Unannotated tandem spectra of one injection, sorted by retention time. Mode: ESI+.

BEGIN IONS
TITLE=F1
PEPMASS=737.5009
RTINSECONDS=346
737.503 100
735.492 2
734.443 2
679.330 2
677.357 2
411.216 2
399.258 3
395.218 2
384.251 3
383.255 4
382.243 11
381.245 58
379.227 2
376.290 2
359.261 3
344.269 2
343.265 5
342.254 3
341.252 11
335.221 2
171.018 2
117.094 2
END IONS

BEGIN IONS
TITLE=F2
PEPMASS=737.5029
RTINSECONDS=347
737.502 100
735.486 2
735.431 2
735.377 3
734.554 2
681.346 2
679.335 2
560.329 2
439.263 2
413.236 3
411.215 2
397.241 2
384.260 2
383.257 6
382.248 7
381.243 56
379.235 3
367.204 2
349.197 2
343.261 3
341.255 10
183.106 2
END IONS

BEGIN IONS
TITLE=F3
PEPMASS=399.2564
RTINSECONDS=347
399.252 100
397.324 65
397.236 62
381.246 8
380.321 13
379.312 54
341.248 19
325.223 6
323.249 10
311.208 8
311.175 6
297.184 15
297.154 8
283.166 10
283.137 11
255.098 6
254.170 7
213.052 8
179.107 7
171.015 7
145.040 9
125.019 31
END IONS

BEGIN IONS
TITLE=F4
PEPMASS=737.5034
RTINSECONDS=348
737.504 100
735.491 3
735.439 2
679.331 3
619.301 2
439.234 3
413.236 3
399.253 2
397.235 3
383.250 5
382.249 8
381.243 68
379.231 3
365.204 2
364.269 2
362.267 2
343.265 8
342.250 2
341.253 8
325.262 2
321.251 2
145.099 2
END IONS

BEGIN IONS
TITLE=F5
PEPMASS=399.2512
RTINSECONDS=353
399.254 100
397.325 48
397.240 45
383.336 6
381.320 4
381.242 6
380.316 6
379.315 18
341.251 9
313.174 6
312.205 8
311.198 15
299.164 6
297.188 8
285.148 7
283.167 9
271.131 6
269.153 11
255.140 7
241.129 6
227.111 5
125.021 35
END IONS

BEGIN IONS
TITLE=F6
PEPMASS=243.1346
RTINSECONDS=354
227.115 42
225.218 88
225.179 77
224.209 66
206.193 42
201.185 71
197.190 72
165.164 40
165.132 39
147.111 43
147.048 48
141.131 39
127.111 64
121.100 37
111.039 36
109.098 64
99.117 36
97.063 39
85.101 61
84.090 100
82.073 39
81.057 39
END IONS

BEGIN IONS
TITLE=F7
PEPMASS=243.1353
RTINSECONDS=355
243.136 100
241.217 4
241.140 5
231.116 3
230.123 3
227.199 4
225.219 4
225.186 4
197.182 5
171.140 3
165.165 5
161.132 4
147.047 5
130.045 3
129.087 4
125.131 3
113.134 5
111.115 5
105.071 5
97.068 4
95.085 4
83.085 4
END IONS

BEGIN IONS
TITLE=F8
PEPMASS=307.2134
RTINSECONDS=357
307.214 100
305.245 46
305.207 15
305.152 6
291.196 8
290.202 5
285.076 18
239.111 17
235.169 6
223.121 20
205.101 5
179.064 7
173.014 5
171.014 30
155.019 19
153.004 21
138.008 9
137.009 31
125.023 5
121.012 16
109.101 5
95.087 5
END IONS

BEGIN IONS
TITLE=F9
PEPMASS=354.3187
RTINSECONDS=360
354.318 72
352.214 7
350.319 5
349.314 16
339.235 19
337.219 10
332.304 29
331.303 100
314.298 7
313.292 33
295.280 6
171.014 6
149.101 5
147.082 7
131.089 9
119.074 5
117.074 16
113.078 11
97.104 5
95.015 14
77.005 21
75.025 10
END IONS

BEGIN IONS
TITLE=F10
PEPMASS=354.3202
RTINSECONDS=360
354.319 54
349.314 8
339.230 3
337.220 6
333.304 3
332.306 28
331.302 100
314.293 4
313.289 25
295.282 5
217.200 3
147.085 7
131.089 12
117.072 4
113.075 2
99.063 6
95.017 9
93.037 3
83.085 3
79.021 3
77.005 15
75.026 5
END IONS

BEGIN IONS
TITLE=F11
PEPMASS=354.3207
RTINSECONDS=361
354.317 55
352.222 3
349.314 5
339.232 6
337.216 4
333.301 5
332.307 20
331.303 100
314.296 11
313.291 16
295.281 5
169.044 3
147.083 9
137.059 3
131.089 8
117.072 12
113.078 5
95.051 3
95.016 13
85.101 3
83.084 4
77.006 9
END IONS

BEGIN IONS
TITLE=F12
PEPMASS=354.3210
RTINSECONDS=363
354.318 46
349.310 9
339.235 5
334.315 3
333.306 5
332.306 16
331.302 100
314.294 5
313.291 27
295.281 3
149.099 4
147.085 12
131.087 6
121.068 3
117.074 8
107.049 3
101.041 6
99.063 4
95.016 12
93.036 4
77.005 15
75.026 6
END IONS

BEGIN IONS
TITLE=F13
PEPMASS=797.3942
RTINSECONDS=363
797.394 40
795.544 100
795.456 8
795.396 11
794.542 3
794.449 2
793.522 3
738.356 3
737.368 6
677.347 3
617.339 2
557.310 2
497.288 3
469.265 3
437.270 4
399.257 2
313.275 3
133.087 4
END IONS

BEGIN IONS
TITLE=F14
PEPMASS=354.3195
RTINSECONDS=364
354.319 64
352.305 8
349.309 15
339.230 10
337.219 5
333.302 6
332.307 23
331.302 100
314.290 8
313.291 33
295.289 4
147.084 12
131.090 9
125.131 4
117.074 20
113.080 7
99.063 10
95.084 6
95.016 14
83.086 5
77.005 23
75.025 10
END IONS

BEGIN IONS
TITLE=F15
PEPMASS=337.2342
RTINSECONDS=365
337.235 100
335.306 8
335.219 48
319.227 8
265.183 6
249.181 44
235.169 6
235.131 6
223.132 9
221.151 7
221.113 8
209.113 7
207.136 9
195.097 6
193.121 11
193.088 6
179.103 11
179.067 10
167.069 10
165.087 8
137.057 7
125.020 34
END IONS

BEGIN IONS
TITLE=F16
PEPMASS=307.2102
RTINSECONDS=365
307.214 100
305.246 89
305.205 38
291.196 6
289.202 10
240.117 8
239.114 24
223.119 22
205.109 9
189.024 6
181.069 5
179.068 9
172.012 7
171.013 27
155.018 9
153.051 6
153.003 43
143.090 6
139.036 8
137.009 27
121.103 7
121.012 29
END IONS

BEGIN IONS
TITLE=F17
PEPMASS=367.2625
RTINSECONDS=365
367.265 100
365.356 5
365.250 10
351.261 5
347.748 3
345.204 3
335.331 6
331.332 4
303.183 3
286.123 4
275.268 4
229.210 3
227.128 3
211.099 3
211.001 3
209.122 7
207.103 4
161.096 4
153.011 3
150.974 3
143.054 7
133.100 3
END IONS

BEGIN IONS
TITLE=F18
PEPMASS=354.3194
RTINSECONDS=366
354.319 55
352.291 4
352.219 7
349.313 8
339.231 7
337.218 7
332.305 23
331.303 100
331.251 4
314.297 7
313.291 23
295.283 5
147.084 11
135.085 3
133.095 3
131.088 7
117.071 8
113.079 4
95.015 10
81.072 3
77.004 10
75.027 6
END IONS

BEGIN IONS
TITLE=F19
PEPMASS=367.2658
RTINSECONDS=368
367.264 100
365.260 10
365.198 6
351.278 17
347.236 4
321.688 3
305.249 3
283.106 3
251.095 3
247.013 5
238.065 5
219.137 3
214.003 4
199.010 4
197.009 3
194.999 4
185.046 4
169.090 3
158.111 3
151.074 4
95.088 4
81.068 5
END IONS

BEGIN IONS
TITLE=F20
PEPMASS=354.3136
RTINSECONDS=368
354.317 56
352.301 5
349.316 6
337.226 7
333.306 4
332.307 36
331.302 100
314.293 9
313.293 32
295.280 10
157.031 4
147.085 8
145.105 4
131.088 17
117.071 12
113.077 6
99.061 7
97.102 6
95.015 9
93.038 4
77.004 21
75.026 12
END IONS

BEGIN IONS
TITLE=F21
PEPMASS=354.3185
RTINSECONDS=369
354.318 57
352.307 4
350.318 5
349.312 11
339.238 7
332.308 20
331.303 100
313.289 29
147.084 6
131.088 12
117.073 11
113.078 10
107.050 6
101.043 4
99.064 7
95.016 17
93.035 4
85.101 4
81.071 6
79.021 5
77.005 15
75.025 11
END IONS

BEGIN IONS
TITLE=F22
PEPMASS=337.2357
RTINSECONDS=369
337.234 100
335.304 8
335.217 60
319.226 10
263.200 6
250.183 5
249.182 21
237.148 6
235.166 13
223.135 6
221.153 10
221.114 5
209.113 10
207.099 8
193.118 5
193.083 6
179.103 5
165.086 7
165.051 5
153.049 5
139.036 5
125.020 21
END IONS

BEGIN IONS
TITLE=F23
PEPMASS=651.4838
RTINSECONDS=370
649.501 10
637.544 13
635.527 18
633.514 10
593.331 8
591.318 10
407.300 14
381.242 9
367.262 9
353.230 9
351.212 38
338.239 34
337.236 100
335.223 25
327.267 10
323.243 10
322.244 11
321.241 36
319.226 15
181.045 8
171.014 33
153.002 22
END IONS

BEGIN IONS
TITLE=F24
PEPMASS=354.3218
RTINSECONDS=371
354.319 59
352.216 5
350.307 6
349.315 10
339.236 9
337.213 4
333.308 5
332.304 21
331.303 100
314.294 6
313.294 29
149.101 4
147.083 9
131.088 13
117.074 6
107.053 4
99.063 8
95.015 10
93.037 5
89.041 4
77.005 15
75.026 15
END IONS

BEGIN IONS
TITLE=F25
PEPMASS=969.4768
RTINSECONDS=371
969.467 100
967.821 8
967.456 38
966.463 9
965.823 11
965.535 10
951.825 10
909.441 11
849.425 7
729.380 10
701.589 8
697.542 15
669.362 7
609.343 11
549.319 16
247.015 10
229.001 13
214.985 9
213.003 11
197.009 13
161.130 7
137.006 9
END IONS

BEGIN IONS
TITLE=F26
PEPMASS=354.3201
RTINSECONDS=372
354.319 62
352.216 2
349.309 7
339.230 3
333.308 4
332.306 17
331.302 100
314.295 5
313.291 21
295.281 3
147.084 4
145.102 3
131.088 10
117.072 5
113.079 5
111.117 3
99.063 3
97.101 2
95.017 7
79.021 2
77.005 10
75.026 9
END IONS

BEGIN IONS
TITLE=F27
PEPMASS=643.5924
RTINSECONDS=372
643.591 100
641.557 26
641.351 22
640.559 30
640.409 20
640.342 20
408.308 15
407.298 22
391.305 39
389.300 14
337.233 14
335.223 14
333.203 19
319.224 39
297.246 13
281.245 19
172.012 24
171.014 73
155.019 39
153.004 37
137.007 45
121.014 15
END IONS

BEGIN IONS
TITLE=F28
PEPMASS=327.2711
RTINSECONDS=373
327.271 100
325.257 2
311.275 2
309.258 7
307.266 1
307.210 3
249.263 2
231.178 1
173.100 1
161.103 1
157.104 1
147.084 2
131.052 1
123.119 1
113.025 3
97.102 1
96.016 2
95.086 1
95.016 27
81.071 2
78.005 2
77.005 30
END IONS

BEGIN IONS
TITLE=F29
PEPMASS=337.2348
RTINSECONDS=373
337.234 100
335.306 12
335.219 61
335.188 7
250.189 6
249.182 28
235.167 6
223.127 5
221.113 7
209.113 6
207.135 14
207.103 13
195.097 6
193.119 18
193.081 8
179.103 11
179.066 9
165.089 15
165.054 6
151.069 8
137.056 15
125.020 36
END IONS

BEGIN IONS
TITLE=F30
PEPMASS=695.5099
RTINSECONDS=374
693.474 7
693.375 10
635.347 14
400.249 7
399.255 22
398.242 7
397.239 11
384.259 9
383.257 40
382.244 31
381.243 100
367.261 30
355.243 8
351.212 17
343.263 10
339.242 7
338.239 11
337.231 33
335.217 11
327.278 8
321.241 30
319.224 11
END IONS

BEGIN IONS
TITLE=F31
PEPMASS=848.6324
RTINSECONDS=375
848.638 100
793.402 15
791.451 9
789.473 7
733.372 9
699.879 7
673.398 7
563.388 7
553.314 7
471.307 11
397.253 8
391.304 7
359.288 8
291.222 9
265.212 7
233.148 9
215.178 14
175.139 9
175.117 7
147.120 14
119.089 14
117.090 37
END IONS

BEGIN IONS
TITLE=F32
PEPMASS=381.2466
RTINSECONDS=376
381.243 100
379.696 1
379.322 3
379.281 3
371.242 1
364.241 1
363.223 1
361.295 1
348.743 1
347.293 1
333.326 1
321.198 1
277.172 1
209.044 1
196.055 1
171.015 2
168.137 1
154.074 1
145.042 2
129.048 2
108.088 1
80.055 1
END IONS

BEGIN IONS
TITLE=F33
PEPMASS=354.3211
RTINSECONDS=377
354.319 62
350.320 5
349.317 6
339.230 7
337.219 7
333.302 7
332.304 21
331.303 100
314.285 4
313.292 32
295.288 7
147.085 9
145.107 5
131.089 8
121.067 5
117.074 16
111.064 4
109.102 4
95.016 11
93.037 4
77.006 19
75.026 10
END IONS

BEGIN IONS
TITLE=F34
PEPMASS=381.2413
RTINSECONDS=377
381.243 100
379.335 1
379.244 5
365.245 2
364.290 2
363.323 2
335.330 1
291.202 1
271.184 2
265.262 3
261.256 2
210.079 2
203.136 1
200.074 1
185.085 1
133.082 1
130.052 2
129.044 2
123.086 1
111.112 1
109.100 2
75.026 2
END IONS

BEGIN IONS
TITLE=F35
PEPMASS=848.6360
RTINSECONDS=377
848.637 100
793.409 22
791.429 11
535.292 11
491.324 14
483.299 12
471.298 13
470.284 10
410.291 12
399.253 11
377.249 11
363.278 13
228.999 13
213.163 11
201.041 11
177.169 13
169.104 11
168.089 12
157.127 12
131.083 17
117.090 34
115.075 11
END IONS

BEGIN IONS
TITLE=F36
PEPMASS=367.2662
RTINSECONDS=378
367.265 100
365.338 4
365.246 11
365.137 3
351.266 6
349.237 4
326.184 5
321.237 3
309.218 3
294.271 3
281.109 4
247.214 4
231.005 5
229.004 3
213.002 3
200.123 4
200.016 3
184.028 3
143.055 4
121.100 5
97.097 3
77.006 4
END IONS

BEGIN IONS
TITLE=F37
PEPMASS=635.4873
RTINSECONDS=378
517.315 6
407.302 8
405.281 6
338.238 30
337.235 100
336.222 6
335.219 34
327.269 7
323.248 7
322.244 22
321.240 100
320.228 27
319.225 90
281.254 6
277.218 6
249.182 12
171.014 25
165.052 7
155.016 5
153.003 18
137.007 13
125.020 11
END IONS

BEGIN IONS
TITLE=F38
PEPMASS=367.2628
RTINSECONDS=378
367.262 100
365.346 2
365.250 8
365.136 5
351.264 3
351.183 3
349.280 7
332.273 2
299.097 4
296.178 3
281.101 4
223.050 2
213.000 2
203.178 2
173.144 2
171.082 4
161.098 3
137.026 2
135.118 2
109.102 4
105.066 2
95.016 3
END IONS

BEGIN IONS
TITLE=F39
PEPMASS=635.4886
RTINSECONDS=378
405.287 7
341.247 9
338.234 12
337.235 100
335.223 30
327.273 8
323.244 6
322.243 30
321.240 98
320.230 20
319.224 78
317.245 5
249.181 17
247.202 5
193.080 5
171.014 34
165.089 5
153.000 11
151.073 5
137.055 6
134.992 6
125.021 16
END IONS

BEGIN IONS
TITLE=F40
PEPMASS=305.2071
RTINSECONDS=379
305.210 100
303.228 16
289.201 5
285.299 5
239.115 21
223.118 52
221.103 8
172.011 6
171.013 91
165.050 6
155.018 10
153.000 26
137.008 58
136.983 4
121.013 24
118.999 10
108.091 5
92.056 4
91.051 4
85.101 4
83.084 7
81.033 7
END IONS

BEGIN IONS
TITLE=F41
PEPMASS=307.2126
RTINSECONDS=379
307.211 100
305.246 66
305.207 32
290.203 4
289.201 7
239.114 15
224.120 4
223.118 25
221.100 3
205.107 4
172.013 4
171.013 33
155.020 7
154.998 4
154.004 5
153.001 23
151.034 3
138.004 4
137.008 19
121.013 15
118.999 4
109.098 3
END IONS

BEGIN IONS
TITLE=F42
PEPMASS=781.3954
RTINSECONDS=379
781.396 100
779.462 16
779.413 12
778.424 7
723.394 7
722.395 13
721.382 19
663.365 9
662.368 11
661.391 6
661.347 8
601.347 15
481.284 15
475.403 9
437.310 6
435.315 9
400.264 8
399.251 15
383.259 6
235.141 6
161.131 7
133.082 6
END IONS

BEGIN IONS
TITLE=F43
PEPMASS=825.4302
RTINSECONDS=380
825.428 100
823.481 23
823.408 36
821.532 4
821.462 4
766.410 9
765.396 15
764.411 5
763.392 7
741.320 6
705.380 11
646.358 5
645.361 5
643.353 6
585.332 9
527.364 5
526.325 9
525.325 14
523.303 6
465.298 10
337.233 4
173.136 7
END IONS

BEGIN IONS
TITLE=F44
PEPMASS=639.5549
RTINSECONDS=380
639.554 69
637.540 46
637.360 20
579.315 13
519.300 14
407.302 40
405.286 8
391.306 21
389.291 9
339.239 8
338.238 14
337.234 28
322.243 17
321.239 18
307.216 14
172.013 12
171.013 100
155.020 29
153.003 40
137.009 47
121.014 18
118.997 9
END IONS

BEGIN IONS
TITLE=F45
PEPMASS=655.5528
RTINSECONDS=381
655.545 35
653.535 53
653.352 68
652.530 12
638.540 18
637.536 34
636.524 12
635.522 27
593.325 11
455.332 11
408.301 16
407.302 59
405.282 12
403.272 12
338.237 16
337.234 38
321.239 12
172.014 17
171.014 100
155.019 17
153.003 56
137.008 36
END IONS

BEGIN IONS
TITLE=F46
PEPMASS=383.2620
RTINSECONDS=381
383.258 100
381.325 22
381.244 73
365.301 2
363.312 3
349.307 2
339.274 2
329.277 2
306.273 2
249.218 2
247.175 2
193.969 2
181.166 2
177.162 2
171.016 3
136.080 2
133.102 4
131.033 2
97.100 3
84.082 3
83.051 2
82.066 2
END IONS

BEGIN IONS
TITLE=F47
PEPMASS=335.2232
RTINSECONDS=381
335.218 100
333.290 4
333.205 25
319.221 6
317.206 4
249.183 13
235.167 5
235.133 6
221.114 7
207.099 10
193.118 4
193.083 31
179.068 19
167.068 6
165.090 12
165.052 15
151.073 10
139.037 4
137.057 13
125.021 30
123.045 4
121.062 4
END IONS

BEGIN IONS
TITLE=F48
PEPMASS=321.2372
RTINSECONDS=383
321.240 100
319.225 82
END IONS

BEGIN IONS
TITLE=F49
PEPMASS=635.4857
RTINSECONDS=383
615.470 5
405.289 6
339.238 5
338.242 17
337.233 100
337.191 4
336.229 11
335.219 24
327.275 6
322.244 23
321.239 76
320.227 11
319.224 56
277.212 4
249.184 6
193.084 6
171.013 24
165.087 6
155.020 6
153.004 12
137.009 5
125.022 12
END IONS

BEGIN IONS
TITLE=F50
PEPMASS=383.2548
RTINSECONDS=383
383.257 100
381.328 23
381.243 84
365.247 6
364.299 2
363.334 3
363.238 4
359.346 3
327.274 4
325.197 2
324.163 3
324.144 3
322.269 2
265.208 3
264.162 3
228.136 3
145.041 3
125.131 3
123.118 2
117.073 2
111.077 3
77.006 4
END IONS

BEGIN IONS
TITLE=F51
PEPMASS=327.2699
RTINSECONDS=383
327.271 100
325.254 1
311.276 2
310.263 1
309.261 6
307.212 2
249.258 2
231.174 1
173.098 1
161.096 1
147.083 3
143.089 1
131.053 1
117.034 1
113.025 2
111.116 1
96.016 1
95.085 1
95.016 25
83.085 1
78.004 1
77.005 34
END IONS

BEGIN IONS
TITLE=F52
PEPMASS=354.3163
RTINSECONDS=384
354.320 47
352.296 4
349.312 10
339.241 4
333.301 5
332.305 25
331.302 100
314.294 6
313.293 26
296.280 4
295.277 5
147.082 5
135.080 4
131.089 13
117.072 15
113.078 6
99.064 4
97.101 5
95.016 12
79.019 4
77.005 20
75.025 12
END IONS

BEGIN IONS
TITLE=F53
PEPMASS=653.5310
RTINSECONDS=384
653.534 98
651.523 16
651.339 18
638.541 19
637.539 35
636.531 17
635.527 34
407.300 47
405.283 9
403.265 10
367.265 9
338.239 21
337.234 100
335.219 14
327.271 16
325.250 9
323.241 11
321.239 24
171.014 65
155.020 8
153.004 24
137.009 26
END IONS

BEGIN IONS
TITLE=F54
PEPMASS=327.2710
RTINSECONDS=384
327.271 100
325.257 2
311.279 3
310.267 1
309.261 8
307.214 1
249.258 4
175.117 1
173.102 1
171.012 1
153.005 1
147.083 1
137.132 1
113.026 4
97.100 2
96.016 2
95.087 1
95.016 28
83.085 1
81.070 1
79.003 1
77.005 32
END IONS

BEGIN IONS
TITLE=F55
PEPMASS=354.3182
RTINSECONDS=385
354.319 48
352.296 3
349.314 9
339.230 5
337.224 3
333.301 5
332.308 23
331.302 100
314.298 4
313.294 23
149.097 6
147.084 5
131.088 17
117.072 11
113.078 7
111.117 7
107.055 4
101.042 3
95.016 10
93.033 3
77.006 8
75.027 9
END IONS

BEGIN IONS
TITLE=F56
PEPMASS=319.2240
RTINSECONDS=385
319.224 100
317.209 1
END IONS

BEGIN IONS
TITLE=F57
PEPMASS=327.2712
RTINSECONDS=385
327.271 100
325.259 2
311.275 5
310.264 2
309.261 8
307.204 1
249.255 1
171.016 2
169.102 1
153.003 2
147.083 3
137.007 1
121.014 2
113.025 2
97.102 2
96.017 3
95.084 2
95.016 33
83.085 2
81.069 1
78.006 2
77.005 48
END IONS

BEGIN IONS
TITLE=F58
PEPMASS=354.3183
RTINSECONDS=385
354.320 58
349.315 11
339.234 4
333.298 4
332.304 23
331.303 100
313.292 27
295.280 5
181.193 3
147.082 12
135.085 3
131.088 17
121.066 4
117.073 5
101.042 3
99.062 6
97.103 5
95.083 4
95.015 11
93.038 8
77.006 10
75.026 6
END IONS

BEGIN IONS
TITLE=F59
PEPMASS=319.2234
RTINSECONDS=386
319.224 100
317.210 2
END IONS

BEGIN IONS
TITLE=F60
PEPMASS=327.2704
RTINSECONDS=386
327.271 100
325.256 2
311.281 2
309.260 5
307.250 2
281.232 2
249.256 2
231.178 1
171.013 3
155.018 1
147.083 2
143.089 2
137.007 1
113.025 4
109.101 1
97.011 1
96.016 2
95.085 2
95.016 32
83.086 2
78.006 3
77.005 38
END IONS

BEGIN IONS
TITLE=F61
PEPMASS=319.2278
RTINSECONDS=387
319.224 100
317.200 2
171.015 1
163.147 1
END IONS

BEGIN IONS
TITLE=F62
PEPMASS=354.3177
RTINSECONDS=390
354.319 55
352.306 6
349.313 13
339.227 7
333.305 5
332.307 30
331.303 100
314.298 6
313.292 32
295.282 13
147.083 13
145.105 5
135.083 4
131.087 14
127.094 8
118.074 3
117.071 14
99.062 7
95.015 10
79.023 4
77.005 18
75.026 6
END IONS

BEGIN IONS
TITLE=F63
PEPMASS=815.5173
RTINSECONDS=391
815.514 100
813.438 15
812.430 17
811.568 6
811.406 8
632.345 5
553.295 5
473.302 5
457.237 4
455.298 4
438.269 5
407.304 4
392.285 5
367.271 6
265.245 4
184.075 8
143.014 4
133.085 11
131.084 6
101.060 5
99.075 5
89.061 4
END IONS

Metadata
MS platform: maXis
Study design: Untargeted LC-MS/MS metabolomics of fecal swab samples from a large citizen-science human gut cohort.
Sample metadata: run type: blank
Dataset: AmericanGut3K dataset
Keywords: Fecal
